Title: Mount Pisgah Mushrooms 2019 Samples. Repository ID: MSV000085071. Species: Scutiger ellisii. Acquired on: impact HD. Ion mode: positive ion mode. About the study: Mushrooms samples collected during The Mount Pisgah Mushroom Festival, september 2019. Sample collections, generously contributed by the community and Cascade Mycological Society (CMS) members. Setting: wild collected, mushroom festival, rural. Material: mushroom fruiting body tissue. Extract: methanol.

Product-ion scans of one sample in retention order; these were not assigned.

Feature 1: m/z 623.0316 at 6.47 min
623.030(1.000),
558.013(0.222),
541.002(0.084),
540.003(0.770),
477.984(0.353),
475.988(0.132),
457.975(0.044),
455.982(0.153),
416.951(0.039),
415.966(0.077),
413.972(0.065),
393.967(0.118),
351.947(0.046),
331.942(0.090),
289.931(0.059)

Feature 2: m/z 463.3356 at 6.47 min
463.334(1.000),
355.207(0.049),
236.138(0.050),
211.115(0.233),
119.062(0.063)

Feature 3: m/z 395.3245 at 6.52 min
395.321(0.313),
377.310(0.383),
376.305(0.238),
375.299(0.487),
311.223(0.195),
293.214(0.197),
253.181(0.330),
252.172(0.199),
251.166(0.620),
250.156(0.354),
249.150(0.383),
237.149(0.331),
235.131(0.230),
225.147(0.364),
223.134(0.354),
211.133(0.829),
209.113(0.246),
199.131(0.522),
197.115(0.430),
196.108(0.248),
195.098(0.272),
185.116(0.220),
183.098(0.378),
171.097(0.300),
169.080(0.207),
159.096(0.472),
157.081(1.000),
155.064(0.396),
145.080(0.285),
137.113(0.165),
123.094(0.184),
121.080(0.191),
107.062(0.184),
105.045(0.159),
83.059(0.250),
69.041(0.444)

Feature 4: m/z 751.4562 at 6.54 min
751.455(0.379),
733.441(0.034),
715.436(0.023),
655.482(0.120),
654.479(0.416),
653.476(1.000),
636.472(0.038),
635.465(0.120),
617.456(0.046),
614.484(0.039),
613.482(0.061),
554.385(0.023),
553.380(0.026),
513.352(0.023),
495.395(0.034),
457.231(0.038),
439.215(0.046),
337.264(0.024),
277.205(0.037)

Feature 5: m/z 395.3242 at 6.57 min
395.324(0.302),
377.312(0.559),
375.296(0.262),
311.224(0.293),
307.234(0.329),
293.216(0.355),
269.175(0.259),
253.179(0.644),
251.164(0.901),
250.157(0.265),
237.148(0.367),
225.148(0.369),
223.132(0.427),
213.146(0.555),
212.134(0.278),
211.132(1.000),
209.114(0.451),
199.130(0.730),
197.114(0.613),
195.099(0.367),
185.113(0.445),
183.099(0.532),
173.115(0.232),
171.097(0.260),
169.081(0.230),
159.097(0.596),
157.080(0.796),
155.064(0.232),
145.080(0.296),
143.064(0.282),
131.063(0.267),
109.077(0.231),
95.059(0.226),
83.058(0.403),
81.042(0.264),
69.040(0.676)

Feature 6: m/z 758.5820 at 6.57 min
671.530(0.154),
600.499(0.093),
599.509(0.268),
579.516(0.194),
578.512(0.431),
576.501(0.097),
575.498(0.265),
561.505(0.203),
560.500(0.532),
542.489(0.185),
502.405(0.112),
499.378(0.130),
498.377(0.408),
364.319(0.098),
301.281(0.199),
300.279(1.000),
296.248(0.178),
282.268(0.158),
279.232(0.149),
278.235(0.599),
266.234(0.237),
263.224(0.075),
262.211(0.140),
261.208(0.649),
260.224(0.369),
243.194(0.253),
236.137(0.104),
233.212(0.100),
231.195(0.115),
184.054(0.244),
145.080(0.112),
141.105(0.085),
135.093(0.089),
131.065(0.091),
121.078(0.117),
91.027(0.100)

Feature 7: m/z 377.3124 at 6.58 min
377.313(0.287),
253.180(0.098),
252.175(0.045),
251.163(0.080),
237.148(0.081),
225.147(0.049),
211.132(0.036),
198.116(0.039),
195.096(0.060),
171.095(0.084),
169.077(0.032),
160.102(0.040),
159.095(0.465),
158.083(0.075),
157.081(1.000),
149.110(0.051),
142.055(0.085),
129.048(0.039),
109.076(0.033),
107.061(0.064),
93.042(0.056),
83.059(0.034),
81.039(0.043),
69.038(0.055)

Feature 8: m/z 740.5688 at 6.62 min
738.622(0.404),
737.614(1.000),
737.513(0.032),
736.610(0.114),
722.561(0.031),
657.508(0.159),
601.500(0.030),
599.500(0.085),
562.508(0.039),
561.503(0.046),
560.501(0.070),
542.493(0.036),
499.377(0.103),
498.378(0.074),
480.358(0.031),
476.381(0.049),
475.378(0.203),
474.375(0.222),
462.201(0.030),
461.202(0.127),
456.365(0.035),
300.275(0.049),
293.197(0.036),
278.238(0.050),
263.223(0.043),
261.208(0.089),
260.226(0.097),
245.212(0.029),
243.195(0.082),
236.135(0.137),
231.196(0.061),
184.056(0.043),
179.161(0.033),
142.927(0.031),
123.095(0.036),
105.045(0.032)

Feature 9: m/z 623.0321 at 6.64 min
623.032(1.000),
621.422(0.032),
558.015(0.222),
541.006(0.091),
540.002(0.744),
477.985(0.280),
475.991(0.148),
457.978(0.088),
455.984(0.112),
415.966(0.105),
413.971(0.078),
411.970(0.040),
393.963(0.186),
391.968(0.045),
373.960(0.049),
353.950(0.046),
351.953(0.055),
333.942(0.039),
331.944(0.080),
329.946(0.034),
289.931(0.050),
287.939(0.048)

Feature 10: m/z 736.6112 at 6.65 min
736.611(1.000),
734.600(0.107),
734.515(0.048),
733.584(0.033),
720.541(0.016),
641.469(0.014),
599.504(0.035),
574.493(0.027),
558.485(0.020),
543.497(0.014),
542.484(0.017),
541.478(0.015),
540.475(0.075),
500.375(0.016),
499.381(0.082),
498.374(0.127),
496.361(0.017),
480.361(0.032),
476.376(0.020),
475.379(0.135),
474.375(0.376),
461.203(0.035),
457.369(0.013),
456.366(0.041),
392.313(0.016),
280.250(0.028),
264.253(0.014),
263.239(0.039),
262.240(0.188),
245.211(0.035),
243.197(0.020),
237.141(0.013),
236.135(0.159),
233.208(0.018),
184.054(0.038),
144.081(0.019)

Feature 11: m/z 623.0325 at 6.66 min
623.032(1.000),
620.908(0.049),
620.406(0.051),
558.016(0.226),
541.003(0.086),
540.004(0.755),
478.979(0.042),
477.985(0.275),
475.987(0.146),
455.983(0.165),
415.964(0.110),
413.967(0.082),
393.964(0.164),
351.953(0.077),
331.944(0.067)

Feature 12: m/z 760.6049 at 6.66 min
760.612(1.000),
758.594(0.250),
684.573(0.068),
672.530(0.099),
671.530(0.226),
601.518(0.098),
600.509(0.238),
599.503(0.406),
581.533(0.071),
580.530(0.156),
576.504(0.172),
575.500(0.521),
574.491(0.206),
573.484(0.400),
563.528(0.071),
562.518(0.144),
544.514(0.079),
502.411(0.272),
500.395(0.065),
499.380(0.140),
498.375(0.464),
484.396(0.070),
481.372(0.078),
480.364(0.085),
337.264(0.103),
317.234(0.068),
301.280(0.080),
300.277(0.421),
283.272(0.065),
282.269(0.067),
264.226(0.087),
263.224(0.199),
262.239(0.172),
245.213(0.163),
236.135(0.208),
184.054(0.272)

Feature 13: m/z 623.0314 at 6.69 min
623.033(1.000),
620.414(0.041),
558.016(0.265),
541.005(0.103),
540.005(0.839),
477.988(0.277),
475.989(0.151),
457.980(0.056),
455.981(0.140),
415.968(0.091),
413.970(0.099),
393.964(0.141),
353.946(0.055),
351.952(0.061),
349.953(0.041),
331.940(0.045),
289.928(0.048)

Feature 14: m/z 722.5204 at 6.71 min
722.520(1.000),
621.484(0.007),
482.308(0.006),
460.361(0.012),
262.240(0.010),
236.135(0.005)

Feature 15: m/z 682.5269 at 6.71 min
682.523(0.077),
583.467(0.068),
520.470(0.068),
505.476(0.040),
504.470(0.133),
503.460(0.104),
502.457(0.255),
490.459(0.024),
368.306(0.030),
355.293(0.040),
354.291(0.085),
338.297(0.033),
336.279(0.025),
324.280(0.033),
281.255(0.030),
280.251(0.082),
272.244(0.070),
266.235(0.048),
264.247(0.024),
263.243(0.201),
262.239(1.000),
259.233(0.034),
258.228(0.123),
250.238(0.029),
249.226(0.086),
248.222(0.381),
246.216(0.030),
245.211(0.116),
233.214(0.038),
231.195(0.054),
219.193(0.036),
147.095(0.049),
133.079(0.049),
121.076(0.026),
97.074(0.037),
96.055(0.026)

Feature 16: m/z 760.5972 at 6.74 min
758.591(0.492),
671.520(0.140),
601.514(0.137),
600.506(0.280),
599.503(0.379),
581.530(0.401),
580.528(1.000),
576.502(0.150),
575.503(0.357),
574.493(0.132),
573.487(0.423),
563.522(0.276),
562.516(0.511),
544.515(0.140),
502.411(0.328),
499.378(0.131),
498.374(0.333),
346.289(0.177),
338.267(0.181),
337.264(0.381),
328.275(0.245),
301.281(0.181),
300.277(0.522),
282.265(0.165),
281.256(0.144),
280.252(0.601),
268.250(0.223),
264.227(0.128),
263.223(0.415),
262.239(0.789),
250.242(0.128),
245.211(0.250),
236.134(0.198),
184.053(0.213),
135.094(0.129),
81.042(0.167)

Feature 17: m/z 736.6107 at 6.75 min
736.612(1.000),
734.600(0.066),
734.529(0.019),
733.591(0.037),
733.474(0.013),
720.541(0.014),
717.445(0.010),
619.472(0.017),
600.508(0.021),
599.504(0.043),
597.487(0.017),
558.485(0.010),
540.477(0.020),
499.379(0.058),
498.378(0.133),
480.367(0.044),
476.377(0.020),
475.379(0.104),
474.374(0.410),
474.312(0.012),
461.202(0.037),
457.363(0.021),
456.361(0.056),
392.311(0.011),
304.257(0.027),
280.252(0.018),
263.239(0.014),
262.239(0.090),
261.208(0.013),
245.213(0.015),
237.140(0.014),
236.135(0.104),
163.989(0.015),
162.092(0.012),
144.080(0.014),
120.941(0.014)

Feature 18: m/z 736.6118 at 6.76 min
736.611(1.000),
734.588(0.063),
734.515(0.038),
733.572(0.017),
733.484(0.020),
717.448(0.022),
621.473(0.012),
620.477(0.026),
619.473(0.027),
617.478(0.012),
599.504(0.042),
597.485(0.021),
576.500(0.012),
500.390(0.017),
499.382(0.036),
498.374(0.109),
481.373(0.015),
480.363(0.034),
476.376(0.027),
475.380(0.096),
474.374(0.366),
461.206(0.045),
457.373(0.015),
456.363(0.065),
437.190(0.009),
263.242(0.010),
262.239(0.033),
237.135(0.010),
236.137(0.137),
184.056(0.013),
163.990(0.015),
162.089(0.009),
149.111(0.010),
144.083(0.009),
119.063(0.011),
95.061(0.014)

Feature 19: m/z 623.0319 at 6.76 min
623.031(1.000),
558.015(0.266),
541.008(0.100),
540.003(0.961),
477.985(0.289),
475.991(0.122),
457.985(0.042),
455.984(0.196),
415.967(0.149),
413.972(0.112),
393.961(0.175),
353.943(0.044),
351.950(0.065),
331.944(0.128),
311.938(0.047),
289.929(0.042)

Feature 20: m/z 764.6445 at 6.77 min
764.643(1.000),
762.621(0.089),
762.532(0.040),
761.610(0.071),
761.541(0.062),
760.606(0.017),
677.357(0.020),
577.514(0.060),
576.503(0.057),
575.494(0.022),
504.411(0.036),
503.406(0.089),
502.408(0.263),
500.392(0.030),
499.380(0.061),
498.377(0.183),
484.395(0.033),
480.362(0.049),
351.240(0.021),
338.278(0.027),
337.261(0.053),
328.270(0.044),
264.220(0.019),
262.247(0.018),
251.111(0.021),
236.132(0.068),
185.056(0.018),
184.056(0.077),
161.111(0.029)

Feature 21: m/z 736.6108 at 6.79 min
736.610(1.000),
734.588(0.034),
734.516(0.012),
733.582(0.015),
718.459(0.010),
717.448(0.031),
637.480(0.013),
620.472(0.040),
619.467(0.092),
599.503(0.026),
598.492(0.015),
597.485(0.055),
596.487(0.014),
576.505(0.017),
575.497(0.018),
549.482(0.011),
540.485(0.011),
499.379(0.033),
498.374(0.130),
480.365(0.026),
476.380(0.017),
475.380(0.127),
474.374(0.397),
461.199(0.040),
457.376(0.022),
456.366(0.081),
439.219(0.010),
263.244(0.012),
262.239(0.014),
237.139(0.011),
236.135(0.123),
200.109(0.011),
163.988(0.018),
144.081(0.016),
120.941(0.023),
81.043(0.012)

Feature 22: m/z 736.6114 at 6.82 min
736.612(1.000),
734.594(0.038),
733.577(0.021),
733.537(0.017),
718.454(0.016),
717.449(0.055),
637.485(0.022),
621.471(0.014),
620.468(0.023),
619.468(0.138),
600.505(0.014),
599.500(0.039),
598.496(0.021),
597.489(0.046),
596.478(0.018),
595.476(0.034),
576.525(0.014),
575.500(0.023),
499.381(0.062),
498.378(0.119),
481.374(0.012),
480.360(0.046),
476.374(0.025),
475.380(0.136),
474.373(0.431),
461.199(0.045),
457.364(0.016),
456.362(0.066),
263.222(0.011),
236.134(0.099),
184.054(0.013),
163.988(0.016),
162.091(0.011),
149.113(0.012),
144.082(0.027),
120.943(0.024)

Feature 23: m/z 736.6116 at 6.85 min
736.611(1.000),
734.592(0.046),
734.537(0.028),
733.545(0.059),
718.456(0.013),
717.446(0.055),
695.464(0.013),
638.484(0.010),
637.475(0.037),
621.478(0.012),
620.472(0.026),
619.467(0.103),
598.483(0.028),
597.484(0.059),
595.468(0.021),
576.498(0.014),
575.502(0.029),
500.389(0.012),
499.379(0.055),
498.374(0.151),
481.371(0.013),
480.362(0.040),
476.381(0.023),
475.378(0.096),
474.375(0.334),
461.202(0.049),
457.372(0.014),
456.361(0.036),
237.139(0.026),
236.134(0.109),
163.988(0.031),
162.094(0.016),
144.082(0.028),
124.914(0.011),
120.942(0.028),
119.067(0.010)

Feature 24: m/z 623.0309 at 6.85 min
623.031(1.000),
621.418(0.055),
559.016(0.058),
558.012(0.321),
541.002(0.126),
540.006(0.851),
478.977(0.060),
477.985(0.312),
476.986(0.050),
475.988(0.158),
455.983(0.186),
415.964(0.101),
413.968(0.062),
395.958(0.050),
393.964(0.131),
351.951(0.092),
331.943(0.082),
329.945(0.046),
291.928(0.042),
289.929(0.049)

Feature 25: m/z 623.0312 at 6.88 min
623.033(1.000),
621.423(0.068),
558.013(0.205),
541.005(0.080),
540.004(0.753),
477.986(0.248),
475.987(0.178),
457.989(0.038),
455.984(0.193),
415.966(0.115),
413.971(0.090),
393.966(0.106),
331.943(0.064),
289.930(0.049),
269.921(0.055)

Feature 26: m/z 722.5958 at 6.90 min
722.595(1.000),
720.580(0.017),
720.456(0.011),
719.469(0.018),
629.471(0.011),
622.492(0.034),
621.485(0.035),
600.497(0.015),
599.501(0.034),
578.519(0.013),
499.378(0.055),
498.378(0.125),
481.366(0.008),
480.360(0.043),
462.369(0.019),
461.365(0.131),
460.358(0.395),
443.349(0.029),
442.350(0.074),
236.135(0.082),
162.092(0.010),
144.080(0.031)

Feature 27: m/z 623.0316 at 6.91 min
623.033(1.000),
621.428(0.035),
558.015(0.197),
541.008(0.083),
540.004(0.820),
478.982(0.047),
477.985(0.292),
475.989(0.184),
455.984(0.099),
415.972(0.087),
414.956(0.034),
413.970(0.087),
393.961(0.115),
353.948(0.045),
351.947(0.042),
331.946(0.047),
311.940(0.047),
291.926(0.043),
289.927(0.046),
287.936(0.035)

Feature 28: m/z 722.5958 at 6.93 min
722.596(1.000),
720.566(0.013),
720.465(0.062),
719.547(0.015),
719.464(0.107),
623.491(0.062),
622.490(0.130),
621.484(0.270),
602.522(0.015),
601.513(0.047),
600.507(0.085),
599.502(0.177),
579.529(0.020),
578.518(0.061),
499.375(0.031),
498.373(0.142),
480.363(0.047),
462.364(0.018),
461.363(0.069),
460.360(0.389),
457.229(0.014),
443.352(0.020),
442.346(0.045),
439.219(0.031),
276.258(0.019),
264.233(0.014),
263.224(0.034),
237.137(0.013),
236.134(0.155),
161.113(0.021),
144.083(0.015),
130.065(0.013),
121.078(0.013),
120.942(0.070),
109.077(0.015),
95.059(0.021)

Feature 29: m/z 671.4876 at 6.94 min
671.488(1.000),
669.495(0.010),
576.513(0.011),
575.504(0.040),
574.475(0.006),
573.488(0.019),
571.476(0.007),
557.369(0.009),
532.403(0.008),
531.363(0.017),
392.241(0.011),
391.238(0.039),
359.019(0.007),
357.053(0.008),
337.266(0.031),
336.214(0.018),
335.209(0.126),
329.153(0.007),
313.265(0.016),
286.994(0.005),
281.044(0.005),
263.224(0.006),
239.217(0.005),
147.096(0.007),
135.095(0.006),
123.094(0.006),
105.044(0.006),
95.060(0.006),
93.044(0.007),
81.044(0.008)

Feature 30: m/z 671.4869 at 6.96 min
671.486(1.000),
669.469(0.024),
577.501(0.005),
576.507(0.020),
575.500(0.049),
574.486(0.011),
573.485(0.015),
572.396(0.007),
571.471(0.009),
558.376(0.006),
557.376(0.007),
532.377(0.007),
531.366(0.013),
393.241(0.007),
392.247(0.010),
391.237(0.031),
337.262(0.025),
336.214(0.007),
335.210(0.108),
313.263(0.019),
263.222(0.007),
243.194(0.005),
135.094(0.008),
123.091(0.009),
121.077(0.005),
95.061(0.006)

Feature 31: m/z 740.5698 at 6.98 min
738.616(0.054),
737.615(0.164),
737.539(0.042),
723.563(0.050),
722.557(0.081),
621.478(0.037),
599.494(0.023),
597.485(0.030),
561.505(0.080),
560.502(0.156),
545.506(0.024),
544.503(0.083),
543.494(0.117),
542.490(0.272),
530.490(0.034),
475.376(0.031),
474.373(0.035),
395.329(0.034),
394.325(0.114),
376.314(0.030),
364.313(0.047),
336.280(0.028),
298.262(0.079),
281.255(0.031),
280.250(0.130),
263.243(0.207),
262.239(1.000),
260.224(0.027),
253.239(0.030),
246.216(0.036),
245.212(0.159),
233.211(0.031),
163.989(0.047),
147.095(0.031),
135.095(0.022),
96.055(0.025)

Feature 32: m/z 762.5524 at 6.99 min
762.552(1.000),
760.608(0.017),
760.489(0.014),
759.606(0.011),
759.445(0.009),
672.532(0.007),
598.491(0.008),
576.504(0.005),
575.500(0.015),
502.406(0.011),
498.374(0.015),
480.370(0.005),
236.132(0.007),
184.055(0.013)

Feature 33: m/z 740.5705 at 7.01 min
738.615(0.324),
738.511(0.193),
737.614(1.000),
737.545(0.160),
736.615(0.113),
722.563(0.076),
719.455(0.069),
695.463(0.101),
622.478(0.061),
621.477(0.235),
601.519(0.079),
599.497(0.176),
598.488(0.078),
597.483(0.195),
575.500(0.138),
560.500(0.094),
544.507(0.089),
543.494(0.082),
542.491(0.140),
499.375(0.085),
498.377(0.075),
475.376(0.248),
474.375(0.173),
461.197(0.147),
394.326(0.074),
300.278(0.062),
280.253(0.078),
276.259(0.108),
263.241(0.106),
262.238(0.548),
261.226(0.065),
260.223(0.269),
245.210(0.113),
236.134(0.089),
163.988(0.386),
120.941(0.145)

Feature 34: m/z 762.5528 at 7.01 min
762.553(1.000),
760.616(0.149),
760.489(0.226),
759.599(0.111),
759.452(0.132),
743.511(0.020),
685.554(0.021),
672.525(0.045),
671.540(0.021),
667.486(0.019),
599.499(0.025),
598.486(0.022),
576.520(0.030),
575.500(0.144),
503.408(0.045),
502.406(0.166),
499.374(0.058),
498.376(0.151),
497.378(0.025),
496.359(0.023),
495.400(0.028),
484.397(0.019),
481.378(0.029),
480.363(0.021),
479.202(0.028),
478.204(0.031),
461.205(0.023),
386.179(0.026),
343.162(0.022),
336.194(0.020),
301.202(0.025),
236.135(0.077),
184.054(0.091),
176.974(0.023),
163.989(0.023),
151.127(0.019)

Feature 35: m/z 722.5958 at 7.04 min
722.595(1.000),
720.546(0.076),
720.471(0.073),
719.465(0.158),
685.435(0.016),
627.449(0.019),
624.494(0.024),
623.498(0.089),
622.488(0.142),
621.484(0.412),
601.512(0.031),
600.508(0.105),
599.505(0.235),
579.527(0.020),
578.520(0.081),
577.512(0.025),
563.494(0.017),
499.380(0.020),
498.376(0.115),
480.369(0.027),
462.360(0.021),
461.359(0.123),
460.426(0.014),
460.361(0.337),
457.228(0.022),
442.351(0.045),
439.213(0.024),
263.221(0.036),
236.133(0.136),
162.094(0.015),
161.113(0.019),
120.942(0.113),
109.075(0.020),
107.062(0.014),
95.059(0.032),
81.043(0.034)

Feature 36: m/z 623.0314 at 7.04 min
623.031(1.000),
558.017(0.341),
541.004(0.103),
540.004(0.878),
478.990(0.064),
477.985(0.373),
475.988(0.147),
457.977(0.041),
455.987(0.125),
415.965(0.073),
413.975(0.096),
393.964(0.145),
371.957(0.045),
353.951(0.055),
351.951(0.077),
331.942(0.085),
290.916(0.043)

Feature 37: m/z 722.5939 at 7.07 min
722.596(1.000),
720.469(0.096),
719.461(0.163),
623.499(0.047),
622.489(0.205),
621.484(0.391),
601.514(0.081),
600.505(0.163),
599.500(0.276),
578.512(0.105),
530.489(0.042),
499.383(0.057),
498.376(0.126),
480.362(0.036),
477.193(0.027),
462.370(0.030),
461.363(0.127),
460.360(0.423),
457.220(0.033),
442.344(0.038),
440.220(0.028),
439.215(0.047),
276.258(0.023),
263.223(0.052),
262.239(0.065),
248.223(0.052),
245.212(0.027),
236.137(0.140),
149.110(0.025),
144.079(0.030),
135.094(0.036),
123.094(0.031),
121.077(0.028),
120.943(0.103),
109.075(0.027),
95.059(0.031)

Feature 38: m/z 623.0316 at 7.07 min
623.032(1.000),
558.015(0.238),
541.008(0.076),
540.003(0.790),
477.985(0.296),
475.992(0.131),
455.982(0.185),
415.967(0.082),
413.970(0.087),
395.967(0.039),
393.962(0.188),
353.945(0.035),
351.954(0.089),
331.943(0.110),
289.932(0.051),
287.936(0.042),
248.965(0.037)

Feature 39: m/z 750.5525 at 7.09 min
750.552(1.000)

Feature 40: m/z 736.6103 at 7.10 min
736.611(1.000),
734.585(0.022),
734.462(0.028),
733.446(0.064),
718.459(0.032),
717.447(0.068),
695.470(0.037),
638.495(0.015),
637.477(0.066),
636.470(0.108),
635.466(0.152),
620.474(0.059),
619.468(0.159),
598.489(0.048),
597.485(0.109),
576.508(0.021),
575.499(0.026),
499.377(0.062),
498.376(0.192),
481.363(0.019),
480.369(0.054),
475.379(0.091),
474.375(0.357),
461.196(0.012),
457.358(0.016),
457.227(0.012),
456.361(0.047),
439.218(0.027),
277.200(0.010),
237.141(0.022),
236.135(0.121),
163.987(0.052),
162.090(0.011),
144.081(0.018),
135.092(0.010),
120.943(0.064)
